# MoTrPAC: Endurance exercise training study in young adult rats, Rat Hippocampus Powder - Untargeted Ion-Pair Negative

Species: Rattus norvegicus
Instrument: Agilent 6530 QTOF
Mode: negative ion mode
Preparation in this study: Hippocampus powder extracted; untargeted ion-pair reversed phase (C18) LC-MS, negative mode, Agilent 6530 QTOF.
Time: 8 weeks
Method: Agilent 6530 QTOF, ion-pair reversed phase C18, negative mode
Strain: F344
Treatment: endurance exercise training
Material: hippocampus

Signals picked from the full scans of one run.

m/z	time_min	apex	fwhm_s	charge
780.966	1.03	1.9e4	5	-
942.979	1.03	1.9e4	5	-
844.999	1.03	1.8e4	6	-
1040.960	1.03	1.5e4	5	-
861.976	1.03	7.3e3	5	-
763.996	1.03	6.9e3	4	-
585.005	1.03	6.9e3	5	-
772.946	1.03	6.7e3	6	-
1034.942	1.03	6.4e3	9	-
840.978	1.03	6.4e3	5	-
502.998	1.03	5.4e3	5	-
666.015	1.03	5.3e3	5	-
667.009	1.03	4.6e3	4	-
696.960	1.05	7.2e4	5	-
600.978	1.05	1.7e4	5	-
1058.934	1.05	1.3e4	4	-
880.952	1.05	4.6e3	5	-
1050.917	1.05	4.5e3	5	-
201.039	1.10	4.5e3	4	-
1007.905	1.11	1.2e4	6	-
1187.894	1.11	1.2e4	9	-
978.933	1.11	7.9e3	9	-
1189.901	1.11	7.4e3	8	-
830.895	1.11	7.1e3	8	-
1108.868	1.11	6.1e3	8	-
1164.927	1.11	6.0e3	6	-
1123.920	1.11	5.9e3	4	-
1195.926	1.11	5.3e3	7	-
1180.911	1.11	5.3e3	7	-
1146.886	1.11	4.6e3	6	-
1039.915	1.11	4.3e3	8	-
1131.396	1.11	4.1e3	7	-
59.018	1.13	1.2e4	11	-
1107.892	1.13	6.5e3	6	-
1033.930	1.13	4.7e3	6	-
1131.915	1.13	4.6e3	9	-
1082.912	1.13	4.6e3	8	-
1090.410	1.13	4.1e3	5	-
145.062	1.23	3.2e4	4	-
402.165	1.23	1.9e4	4	1
